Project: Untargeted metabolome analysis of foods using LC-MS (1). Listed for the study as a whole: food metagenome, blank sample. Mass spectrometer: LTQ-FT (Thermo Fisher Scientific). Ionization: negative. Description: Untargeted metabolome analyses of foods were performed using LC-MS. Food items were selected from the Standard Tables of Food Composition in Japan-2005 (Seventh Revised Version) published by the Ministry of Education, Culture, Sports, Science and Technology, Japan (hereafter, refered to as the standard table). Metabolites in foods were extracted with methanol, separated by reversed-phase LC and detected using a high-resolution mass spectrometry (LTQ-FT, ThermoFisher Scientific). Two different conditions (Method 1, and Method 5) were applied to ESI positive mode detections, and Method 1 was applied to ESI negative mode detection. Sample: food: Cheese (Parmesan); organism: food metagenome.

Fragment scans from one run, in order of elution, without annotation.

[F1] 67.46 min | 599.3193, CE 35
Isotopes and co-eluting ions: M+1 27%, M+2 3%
223.0133 3
240.9945 34
242.0905 2
283.2928 100
315.0811 39
316.1949 4
419.3008 44
420.3865 9
437.3123 2

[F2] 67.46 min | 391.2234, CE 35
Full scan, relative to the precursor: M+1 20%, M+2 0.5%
130.0714 57
131.0633 16
164.0630 12
217.2460 8
242.2465 26
243.1964 27
260.1218 95
261.2563 100
330.3401 9
348.2701 14

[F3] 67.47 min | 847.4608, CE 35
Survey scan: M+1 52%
243.2600 8
444.4019 5
473.4053 17
488.2449 7
505.3385 14
506.3636 5
688.5928 5
714.4498 41
732.5231 100
803.9383 5

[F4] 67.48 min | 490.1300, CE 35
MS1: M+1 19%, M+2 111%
284.8004 3
293.3530 2
443.9420 9
445.0450 3
446.0331 4
452.1924 3
454.2477 100
455.3015 2
471.3950 2
472.3075 3

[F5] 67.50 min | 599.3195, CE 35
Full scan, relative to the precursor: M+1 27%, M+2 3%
223.1486 4
241.0985 35
283.3121 100
315.0940 33
333.2722 3
419.3301 33
581.4637 2

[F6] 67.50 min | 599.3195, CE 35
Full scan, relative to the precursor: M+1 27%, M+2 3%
223.1006 3
241.0876 35
283.2940 100
315.0749 38
316.2035 3
419.3137 48
420.4434 8

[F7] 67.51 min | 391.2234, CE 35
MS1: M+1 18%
130.0802 34
131.1045 29
164.0668 6
165.0874 6
216.9994 10
243.2330 25
260.2418 52
261.1067 100
278.1018 14
348.3367 11

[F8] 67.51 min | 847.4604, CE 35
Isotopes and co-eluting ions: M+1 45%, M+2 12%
473.3234 12
476.4140 4
488.2587 7
491.4838 4
505.3636 10
714.4575 40
732.4799 100
741.4953 3
760.5956 4
786.4263 5

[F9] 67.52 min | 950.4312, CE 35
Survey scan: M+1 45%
528.5976 4
558.5381 6
657.5363 6
674.3074 5
706.4184 9
786.2325 6
821.5511 100
888.3989 9
914.5010 4
932.4028 33

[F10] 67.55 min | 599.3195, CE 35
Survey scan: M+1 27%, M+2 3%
223.0249 9
241.0952 81
315.0663 80
333.1426 8
419.3775 100
437.3996 2
581.0368 3

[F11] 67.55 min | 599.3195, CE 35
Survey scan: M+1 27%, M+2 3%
223.0059 6
241.1236 35
283.3172 100
315.1151 40
316.1161 2
419.2680 43
420.4125 9

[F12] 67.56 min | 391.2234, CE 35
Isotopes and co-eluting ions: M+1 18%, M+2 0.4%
129.9757 49
131.1038 15
164.0735 13
165.0080 7
242.1076 23
243.1401 21
260.1429 100
261.1884 86
278.2426 9
348.3684 11

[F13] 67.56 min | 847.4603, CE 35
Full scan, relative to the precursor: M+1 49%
473.4515 14
488.2111 15
505.4417 24
506.5031 9
591.4566 11
592.5248 6
714.4825 74
715.5261 28
732.4046 100
733.5170 58

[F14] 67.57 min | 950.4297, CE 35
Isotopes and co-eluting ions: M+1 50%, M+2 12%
391.1710 10
458.4305 3
618.6920 4
658.9879 5
706.3321 9
803.2840 4
821.5290 100
906.3889 8
913.7025 4
932.2957 25

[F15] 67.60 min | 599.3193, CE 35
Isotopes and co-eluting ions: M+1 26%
223.1576 3
241.0324 34
283.3195 100
315.0936 38
333.1627 2
419.3068 34

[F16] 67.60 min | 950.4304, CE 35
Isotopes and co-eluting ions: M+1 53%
391.0908 3
413.0671 3
674.5995 3
706.4349 5
821.3860 100
870.3688 4
888.4979 3
906.3785 4
913.5295 3
932.4271 21

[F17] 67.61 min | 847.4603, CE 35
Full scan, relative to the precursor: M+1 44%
243.2210 7
473.3777 23
488.0079 7
505.4114 10
506.1805 6
591.5723 6
714.5306 62
715.5068 46
732.4652 100
733.5186 61

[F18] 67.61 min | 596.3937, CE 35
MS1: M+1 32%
268.9763 2
370.9692 4
500.0370 4
523.9669 3
536.4243 100
550.2311 3
558.3994 5
560.0389 14
578.0533 6

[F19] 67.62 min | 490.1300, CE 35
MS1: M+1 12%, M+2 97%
444.6905 2
452.2938 4
454.2105 100
455.3076 5
472.3589 6

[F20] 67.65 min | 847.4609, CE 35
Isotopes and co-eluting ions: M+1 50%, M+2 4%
473.3423 7
474.3998 9
488.1809 17
505.4916 21
506.6008 16
714.4767 63
715.4545 25
732.4427 100
733.4566 50
803.6636 6

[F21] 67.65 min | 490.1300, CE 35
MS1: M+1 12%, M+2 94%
293.3511 4
454.2325 100
471.5117 2

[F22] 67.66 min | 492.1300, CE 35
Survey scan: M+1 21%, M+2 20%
294.2562 4
295.1959 5
424.2358 3
445.4534 8
446.3989 6
454.1469 55
455.4208 40
456.2743 100
457.2423 6
474.2768 5

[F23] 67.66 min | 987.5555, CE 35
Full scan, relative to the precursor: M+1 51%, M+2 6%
629.5549 6
630.2910 6
637.5262 10
639.4609 21
669.3599 12
757.6841 6
768.6091 23
812.6024 25
838.5598 13
856.5708 100

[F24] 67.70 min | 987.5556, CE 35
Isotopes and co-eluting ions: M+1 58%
579.4302 6
629.5382 9
639.4694 25
667.4807 6
669.3612 11
766.5011 7
768.5519 16
812.6122 20
838.5186 11
856.6072 100

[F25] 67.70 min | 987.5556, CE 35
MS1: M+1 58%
629.6532 14
639.3820 27
640.6149 13
669.6121 13
768.3936 11
812.4431 9
813.5725 13
838.5681 9
856.5189 100
857.5347 78

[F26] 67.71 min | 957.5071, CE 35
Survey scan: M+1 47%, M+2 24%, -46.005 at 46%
427.3034 29
746.8882 100
757.7023 17
814.8895 30
886.8386 12
902.4892 54
911.4179 13
913.5352 14
921.5251 41
940.0032 29

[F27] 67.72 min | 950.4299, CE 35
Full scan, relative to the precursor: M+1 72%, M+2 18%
487.3980 5
489.4045 4
671.0261 3
675.3376 4
689.3991 4
707.3243 12
821.3648 39
822.3849 100
823.0181 6
933.4316 18

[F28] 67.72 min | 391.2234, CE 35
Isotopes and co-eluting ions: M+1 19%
164.0836 100
166.0919 31
228.1697 31
244.0403 35
260.1010 30
261.2321 58
262.2350 78
349.3584 58
357.0461 30
375.1027 56

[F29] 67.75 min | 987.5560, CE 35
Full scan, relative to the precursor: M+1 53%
579.4208 3
629.5016 13
630.6506 3
639.5829 26
669.5092 7
757.4575 3
768.4573 17
812.5239 17
838.5942 10
856.4749 100

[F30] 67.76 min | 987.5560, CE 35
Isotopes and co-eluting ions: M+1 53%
639.5756 22
640.4584 14
669.4379 9
768.4979 13
769.5556 8
812.5659 18
813.5024 9
838.5238 12
856.5377 100
857.5223 68

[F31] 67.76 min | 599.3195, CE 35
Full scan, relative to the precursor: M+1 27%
222.8304 15
240.9709 66
242.0631 26
243.0253 5
315.0707 67
316.0798 43
317.1871 11
419.2480 29
420.2997 100
421.3796 17

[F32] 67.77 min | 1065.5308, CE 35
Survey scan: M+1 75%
576.7734 3
577.3769 3
657.6647 5
821.3654 11
904.4230 3
936.4385 100
983.2430 3
1047.4133 30

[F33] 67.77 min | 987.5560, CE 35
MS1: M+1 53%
630.4547 10
640.5424 28
669.5118 10
769.6973 9
770.6263 9
839.6118 16
840.5275 9
856.7081 19
857.5237 100
858.4613 55

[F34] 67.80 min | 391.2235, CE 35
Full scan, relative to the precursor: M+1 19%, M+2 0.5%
129.9319 22
147.0094 20
164.0198 100
208.1297 16
226.1748 30
242.1454 15
243.1871 12
260.1401 72
277.1881 15
347.2298 50

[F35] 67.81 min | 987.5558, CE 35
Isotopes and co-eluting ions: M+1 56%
629.4971 11
639.5618 27
640.4493 12
669.4891 15
769.5288 11
812.5446 17
813.4846 15
838.4688 9
856.5264 100
857.4691 68

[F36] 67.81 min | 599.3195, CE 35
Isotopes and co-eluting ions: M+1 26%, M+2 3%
241.0642 47
242.0560 15
283.3541 71
284.3409 100
285.2903 15
315.0572 41
316.2013 24
419.3747 24
420.3841 55
421.3137 10

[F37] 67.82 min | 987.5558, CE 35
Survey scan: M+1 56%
630.5767 8
640.5214 17
641.4185 9
769.0054 13
769.6802 10
813.5060 18
839.6138 12
856.7628 38
857.5251 100
858.6385 34

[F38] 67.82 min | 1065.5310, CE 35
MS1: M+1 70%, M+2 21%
424.1663 4
562.2296 2
577.1986 2
777.7797 2
821.4188 11
936.4941 100
1003.2683 3
1021.6353 5
1047.4558 25

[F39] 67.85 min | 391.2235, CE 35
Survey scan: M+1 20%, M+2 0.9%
130.0822 14
147.0534 15
163.9946 100
208.2283 10
226.1417 21
233.1467 8
243.3081 12
260.1670 46
277.1777 8
347.2297 49

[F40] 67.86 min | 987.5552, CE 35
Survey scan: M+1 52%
630.5952 9
640.6294 22
769.6212 22
813.3040 15
814.4939 12
839.5240 8
840.6125 9
856.8894 40
857.5598 100
858.5157 48

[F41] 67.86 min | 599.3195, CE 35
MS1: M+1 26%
241.0667 44
242.0961 15
283.3090 69
284.3098 100
285.2917 18
315.1033 41
316.0775 17
317.0964 7
419.2737 21
420.3373 59

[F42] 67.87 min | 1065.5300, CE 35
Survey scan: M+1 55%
424.4239 4
562.4597 3
639.3763 2
777.5172 4
821.4845 20
936.5375 100
1003.5009 2
1021.6077 6
1043.0000 3
1047.5728 31

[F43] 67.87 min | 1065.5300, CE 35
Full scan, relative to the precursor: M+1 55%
424.2659 5
821.4001 22
822.4583 21
906.0746 11
936.5977 95
937.5619 100
1004.5347 8
1022.6531 7
1047.5750 31
1048.5723 32

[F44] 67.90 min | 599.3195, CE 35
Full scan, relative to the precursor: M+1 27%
223.0614 3
241.0025 29
283.3232 100
315.0937 38
316.1454 4
419.2856 48
420.3561 7

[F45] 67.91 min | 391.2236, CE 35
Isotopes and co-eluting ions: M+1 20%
130.0875 13
146.9643 11
164.1029 100
208.1533 16
226.1840 24
233.1688 7
243.1728 8
260.1906 33
277.3274 9
347.2815 36

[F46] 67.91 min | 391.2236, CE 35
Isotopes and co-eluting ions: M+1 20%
164.0180 84
165.0611 100
226.1888 16
227.1657 31
243.1590 17
260.0439 33
261.2258 43
277.2571 21
348.1763 92
356.0085 41

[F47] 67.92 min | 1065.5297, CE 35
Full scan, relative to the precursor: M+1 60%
379.1445 4
562.5309 4
821.5802 12
822.5957 15
906.1211 9
936.7025 48
937.6034 100
1022.8431 4
1047.5149 8
1048.4620 16

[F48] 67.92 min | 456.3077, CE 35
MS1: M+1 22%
203.0180 100
229.1820 25
243.0301 72
281.2614 45
298.1961 34
412.3890 26
420.2649 98
421.3420 26
438.0782 53
438.8397 24

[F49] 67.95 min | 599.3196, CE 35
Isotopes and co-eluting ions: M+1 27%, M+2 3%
223.0335 6
241.0472 68
315.0660 70
333.2404 4
419.3898 100

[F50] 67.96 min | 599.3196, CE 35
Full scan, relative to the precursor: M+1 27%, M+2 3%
222.9791 4
241.0472 39
242.0813 2
283.3116 100
284.3333 18
315.1509 40
316.1945 3
419.3001 48
420.3138 11
437.2740 2

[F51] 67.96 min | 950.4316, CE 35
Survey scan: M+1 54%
487.5602 8
558.3705 4
657.6428 6
678.5618 6
706.3521 10
803.3908 3
821.4453 100
888.3946 8
906.5982 8
932.5105 24

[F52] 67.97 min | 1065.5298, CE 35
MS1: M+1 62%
821.5901 11
822.4386 24
906.1321 6
936.4906 63
937.5699 100
1021.4858 5
1022.7080 12
1030.2358 5
1047.5153 17
1048.4877 32

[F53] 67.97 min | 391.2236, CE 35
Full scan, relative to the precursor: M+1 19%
164.0638 100
165.0096 53
209.1172 11
243.1096 18
259.9711 14
261.1503 30
347.4068 13
348.3648 58
356.1217 25
357.3434 10

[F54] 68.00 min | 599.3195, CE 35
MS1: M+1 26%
223.0578 9
241.0419 77
315.0692 95
333.0186 2
419.4156 100

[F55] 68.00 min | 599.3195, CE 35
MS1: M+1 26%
222.9972 4
241.0203 36
283.3009 100
284.2882 21
315.0922 42
316.1483 3
419.2812 49
420.3925 7

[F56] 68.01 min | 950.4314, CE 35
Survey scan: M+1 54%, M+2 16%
391.1025 7
487.3298 5
558.3495 3
678.3843 3
706.4847 13
821.5162 100
888.3742 4
906.4896 4
931.8058 3
932.4722 27

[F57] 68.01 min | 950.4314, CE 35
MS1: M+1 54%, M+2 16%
391.1531 10
392.0251 10
487.4057 4
675.4263 5
707.3771 13
821.3996 64
822.5233 100
907.3699 10
932.3784 19
933.2654 19

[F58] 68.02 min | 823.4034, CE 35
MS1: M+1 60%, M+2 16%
294.2417 4
311.2238 10
415.3362 15
533.4665 8
590.5062 8
631.1638 3
664.4492 5
690.3504 9
708.3904 100
779.5618 3

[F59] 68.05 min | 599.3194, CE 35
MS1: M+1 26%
222.9324 3
241.0039 28
283.3121 100
315.1346 32
419.2959 34

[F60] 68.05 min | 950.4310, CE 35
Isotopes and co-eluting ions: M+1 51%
391.2444 3
487.4741 6
662.3823 4
706.3489 14
821.4785 100
860.4429 3
870.5088 6
888.5627 6
906.4576 9
932.4128 21

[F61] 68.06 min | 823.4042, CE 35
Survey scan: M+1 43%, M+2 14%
311.2203 5
415.2683 22
481.2420 6
482.4786 7
533.1829 4
543.8842 3
590.3882 6
690.3890 6
708.3934 100
779.4651 4

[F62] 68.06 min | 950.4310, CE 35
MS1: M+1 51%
391.2442 7
487.6877 10
706.7808 10
707.5381 11
821.4123 57
822.4385 100
889.5383 8
907.8166 8
932.3054 16
933.3622 37

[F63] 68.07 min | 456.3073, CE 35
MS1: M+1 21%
131.0284 31
202.8733 100
220.7989 31
229.2356 38
243.2415 85
281.3159 33
324.9884 35
409.8449 38
412.1113 28
420.4302 90

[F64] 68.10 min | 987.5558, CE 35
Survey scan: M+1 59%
471.3998 5
629.4856 10
630.4800 5
639.4897 25
669.5201 13
726.4760 5
768.5862 15
812.5273 15
838.5579 11
856.4757 100

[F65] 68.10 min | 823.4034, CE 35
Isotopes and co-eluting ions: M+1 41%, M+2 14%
293.9273 4
311.2123 9
413.4822 5
415.4832 10
481.2298 4
482.3384 10
563.5842 4
664.6818 7
690.4266 10
708.4277 100

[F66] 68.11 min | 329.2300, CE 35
185.1103 5
197.1295 5
209.2467 5
211.0138 6
267.1650 4
283.2265 4
291.2021 10
293.2759 26
309.3382 12
311.2859 100

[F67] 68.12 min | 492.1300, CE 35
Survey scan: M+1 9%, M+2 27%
345.1509 3
346.8399 2
445.5034 4
446.1649 3
447.7467 3
454.2030 52
455.1442 24
456.2921 100
457.1951 5
471.3341 3

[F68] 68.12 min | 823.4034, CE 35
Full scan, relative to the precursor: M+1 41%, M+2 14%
311.2340 10
415.4937 16
481.4836 4
533.4031 8
610.7024 4
664.4495 4
690.4150 6
691.4100 6
708.3697 100
709.4290 49

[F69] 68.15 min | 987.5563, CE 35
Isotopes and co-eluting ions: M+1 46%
538.1919 3
579.4974 5
629.5250 6
637.8005 4
639.5806 26
669.4009 9
768.5753 16
812.4410 12
838.3969 11
856.4694 100

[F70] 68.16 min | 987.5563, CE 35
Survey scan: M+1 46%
629.3605 9
639.4102 25
640.5799 16
669.5449 6
768.6331 14
769.6521 8
812.5129 18
813.5238 12
856.4742 100
857.6010 57

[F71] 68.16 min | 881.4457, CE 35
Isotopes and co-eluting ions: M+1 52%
259.3040 4
277.1806 6
404.2020 5
473.3350 4
522.2899 6
539.3810 6
648.4993 4
657.4901 4
748.3799 44
766.4986 100

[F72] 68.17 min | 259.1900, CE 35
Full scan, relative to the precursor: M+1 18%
112.9185 5
127.1212 16
129.0159 6
140.9876 64
185.1204 12
197.2439 5
213.2011 36
223.0077 5
239.2346 7
241.2114 100

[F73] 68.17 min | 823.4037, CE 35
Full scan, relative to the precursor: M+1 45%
294.0072 11
311.1425 9
415.2934 18
482.9793 7
590.4810 6
664.6325 9
690.6121 10
708.3917 100
709.4898 55
804.9539 5

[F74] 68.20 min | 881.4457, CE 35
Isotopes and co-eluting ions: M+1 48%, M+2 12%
277.2404 7
473.3579 11
522.3933 4
539.4952 5
540.3246 4
618.4556 3
648.3574 6
722.5911 5
748.3615 59
766.5341 100

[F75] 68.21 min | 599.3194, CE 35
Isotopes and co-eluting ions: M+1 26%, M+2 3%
240.9914 39
242.1070 13
283.3144 64
284.3091 100
285.3519 15
315.1083 35
316.0824 25
419.4082 19
420.3394 55
421.3372 11

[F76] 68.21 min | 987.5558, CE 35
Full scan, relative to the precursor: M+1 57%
579.2729 5
629.3796 8
639.6426 18
669.4902 14
695.5408 6
768.3687 27
812.5985 31
838.5934 14
856.4932 100
926.5298 5

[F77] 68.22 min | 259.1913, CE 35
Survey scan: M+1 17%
112.9023 7
127.0671 19
129.0341 7
141.1306 85
185.0996 14
195.2238 9
213.2169 61
215.1643 10
239.2264 8
241.1699 100

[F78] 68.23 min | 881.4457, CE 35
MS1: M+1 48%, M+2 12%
404.3471 7
473.3241 8
474.5366 7
505.3117 7
522.1412 10
540.3503 7
748.4182 37
749.5053 60
766.4487 92
767.4080 100

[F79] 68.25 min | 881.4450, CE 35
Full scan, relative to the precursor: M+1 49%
277.1605 6
404.2856 5
473.3945 9
522.2272 10
539.3658 6
540.3928 3
648.3521 4
722.4983 4
748.3718 48
766.4221 100

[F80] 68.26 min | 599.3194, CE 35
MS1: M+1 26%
223.0469 12
241.0857 57
242.0811 19
315.1045 70
316.1571 33
317.0804 3
419.5071 43
420.3950 100
421.2836 10
438.4150 5

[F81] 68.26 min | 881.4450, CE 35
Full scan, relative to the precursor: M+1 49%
277.1414 8
473.4020 9
522.2794 9
523.3022 13
540.4756 9
648.4959 7
748.4673 48
749.4516 59
766.4754 100
767.5379 82

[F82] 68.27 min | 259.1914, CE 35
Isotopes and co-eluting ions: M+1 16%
112.9064 5
126.9747 28
128.9836 5
141.0624 98
185.0867 11
195.1424 10
197.1604 7
213.1600 56
215.2586 12
241.2238 100

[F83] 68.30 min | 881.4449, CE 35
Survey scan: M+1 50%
277.1953 16
473.3986 12
522.2319 12
523.1896 8
540.4514 9
648.3837 7
748.4649 53
749.4822 40
766.4029 100
767.4958 81

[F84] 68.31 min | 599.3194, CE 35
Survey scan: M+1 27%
241.0358 42
242.0071 12
283.3547 66
284.2848 100
285.3135 10
315.1021 37
316.1078 20
419.3420 18
420.2979 66
421.3260 8

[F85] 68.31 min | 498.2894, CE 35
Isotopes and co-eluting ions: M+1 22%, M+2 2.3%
301.2802 7
355.3589 88
356.3536 38
404.4505 10
414.3016 11
415.3958 9
460.1709 7
462.3081 100
480.5590 21
496.7834 8

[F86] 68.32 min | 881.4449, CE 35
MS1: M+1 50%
473.5183 7
474.5412 16
522.2276 8
541.5500 8
723.4014 11
749.3360 48
750.3802 49
766.3840 10
767.4516 100
768.5536 74

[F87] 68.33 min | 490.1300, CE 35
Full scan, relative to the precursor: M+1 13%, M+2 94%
452.2868 4
454.2191 100
455.2350 3

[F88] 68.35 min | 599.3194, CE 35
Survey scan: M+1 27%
223.0630 4
241.1027 40
283.3414 100
315.0765 37
316.1726 3
419.2666 41
420.4036 8

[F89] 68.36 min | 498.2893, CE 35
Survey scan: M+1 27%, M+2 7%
301.2125 6
354.7276 22
355.3433 98
356.3541 24
371.2581 7
414.4695 8
416.4749 13
460.2433 12
462.2895 100
480.3525 7

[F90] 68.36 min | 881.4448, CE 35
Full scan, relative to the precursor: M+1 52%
260.0998 13
406.3393 6
473.6767 6
540.4159 8
541.5370 8
649.5822 7
749.4298 50
750.5190 32
767.4426 100
768.5139 96

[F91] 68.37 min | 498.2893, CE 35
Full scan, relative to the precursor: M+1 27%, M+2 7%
325.3477 10
356.4168 36
357.3315 15
416.3435 18
424.9901 20
461.3919 21
462.2261 20
463.1433 100
464.1817 48
481.2593 17

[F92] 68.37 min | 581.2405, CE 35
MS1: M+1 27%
239.2374 13
285.2266 17
493.2695 7
535.1479 2
537.2531 100
545.3785 3

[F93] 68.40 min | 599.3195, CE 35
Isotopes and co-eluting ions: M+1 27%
222.9953 3
241.1140 29
283.2983 100
315.1214 34
419.3514 39

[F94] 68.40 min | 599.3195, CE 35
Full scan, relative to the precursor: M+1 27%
223.0933 4
241.0669 37
283.2730 100
315.0729 44
316.1111 3
419.2927 49
420.3564 8

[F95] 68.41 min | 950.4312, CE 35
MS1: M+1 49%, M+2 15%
391.1002 5
415.4443 2
487.4782 5
674.3544 5
678.5718 3
706.3681 10
804.5215 2
821.4437 100
906.4981 3
932.4744 14

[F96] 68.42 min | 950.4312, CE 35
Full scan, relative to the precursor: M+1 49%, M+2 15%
488.2864 4
679.3669 6
706.2982 9
707.6101 16
821.4663 82
822.4745 100
889.4224 7
907.4951 14
932.5401 29
933.5258 29

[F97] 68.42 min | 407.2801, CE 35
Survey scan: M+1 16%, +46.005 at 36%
289.3245 26
311.0389 5
325.3533 12
327.4003 11
343.2820 100
345.3340 76
353.2854 23
361.4179 12
371.2505 17
389.2757 18

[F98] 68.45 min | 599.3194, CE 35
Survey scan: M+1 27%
223.1079 3
240.9986 30
283.3095 100
315.1565 33
419.3994 45

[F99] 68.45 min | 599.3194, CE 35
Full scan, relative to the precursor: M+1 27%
223.0565 2
241.0547 36
283.2806 100
284.3521 19
315.1228 40
316.0963 3
419.2693 43
420.3834 9

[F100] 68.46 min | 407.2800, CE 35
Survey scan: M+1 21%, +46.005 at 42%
251.3032 10
289.3249 23
325.2917 12
341.3724 5
343.2998 100
345.3529 78
353.3229 25
363.2649 5
371.3518 14
389.3041 13

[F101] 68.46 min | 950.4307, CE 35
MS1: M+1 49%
480.5236 3
487.2565 8
675.5463 3
706.4302 16
803.3469 4
821.5078 100
888.6272 5
906.4803 8
914.5857 5
932.3578 31

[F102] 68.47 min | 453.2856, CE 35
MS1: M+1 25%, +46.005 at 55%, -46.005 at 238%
200.8386 5
323.3175 2
391.4066 2
407.3865 100
410.0723 2
415.1970 2

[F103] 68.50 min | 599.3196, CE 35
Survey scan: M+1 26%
223.0309 6
241.0596 67
315.1613 83
333.0795 4
419.2826 100

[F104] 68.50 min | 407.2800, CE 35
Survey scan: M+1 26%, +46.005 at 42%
251.2578 7
289.2344 20
325.3432 11
327.3750 17
343.2970 100
345.3944 75
351.3230 3
353.3354 22
363.2679 3
371.3436 10

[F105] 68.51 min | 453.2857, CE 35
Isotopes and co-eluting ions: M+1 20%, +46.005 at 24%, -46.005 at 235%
407.3663 100

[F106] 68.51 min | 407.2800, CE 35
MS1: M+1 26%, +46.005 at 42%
289.2536 22
290.3217 9
325.3443 12
327.3577 13
343.2906 100
344.3119 44
345.3720 88
353.3713 20
354.2847 13
371.3147 14

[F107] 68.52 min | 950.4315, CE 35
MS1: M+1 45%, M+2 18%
391.2552 4
413.1224 2
528.4635 2
706.4443 16
785.4055 2
803.3409 2
821.4791 100
888.5010 4
906.4671 5
932.4571 22

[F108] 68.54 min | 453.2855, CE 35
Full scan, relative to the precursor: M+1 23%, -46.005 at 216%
407.3586 100

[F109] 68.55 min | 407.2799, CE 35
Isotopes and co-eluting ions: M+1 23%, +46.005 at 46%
289.2798 25
325.3502 13
327.3554 17
343.2585 100
344.3954 83
345.3784 96
346.3652 67
353.3400 20
354.3881 18
371.3553 14

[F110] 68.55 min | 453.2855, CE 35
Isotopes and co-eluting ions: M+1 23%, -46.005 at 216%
200.9186 9
386.2035 2
407.2892 12
408.3832 100
418.1651 4
419.3130 3
436.9876 2
439.3596 2

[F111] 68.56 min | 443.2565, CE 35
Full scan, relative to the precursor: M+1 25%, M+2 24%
353.3273 2
406.0645 2
407.3424 100

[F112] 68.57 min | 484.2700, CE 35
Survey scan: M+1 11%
424.3128 100
446.0984 4
448.2054 25

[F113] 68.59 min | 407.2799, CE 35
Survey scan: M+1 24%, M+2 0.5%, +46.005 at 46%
251.2137 11
289.2583 25
327.4031 15
343.3092 100
344.4069 70
345.4015 92
346.3576 57
353.3379 22
354.3206 17
371.2772 14

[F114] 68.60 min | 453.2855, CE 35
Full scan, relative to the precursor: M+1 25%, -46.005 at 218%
200.8242 9
407.4040 26
408.3721 100

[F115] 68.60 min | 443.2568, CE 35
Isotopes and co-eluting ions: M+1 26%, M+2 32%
407.3527 100

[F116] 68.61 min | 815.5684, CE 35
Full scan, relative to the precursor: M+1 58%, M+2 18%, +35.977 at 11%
407.3799 100

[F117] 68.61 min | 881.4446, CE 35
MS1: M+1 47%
277.2673 8
473.2908 11
522.2460 17
523.1003 4
591.4576 7
600.5460 5
648.4299 8
722.4149 5
748.4388 49
766.3980 100

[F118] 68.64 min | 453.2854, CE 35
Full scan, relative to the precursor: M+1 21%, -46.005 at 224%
200.9344 10
407.3299 56
408.3890 100
410.4331 2
418.1932 2
419.3976 3
435.7914 2
439.2630 3
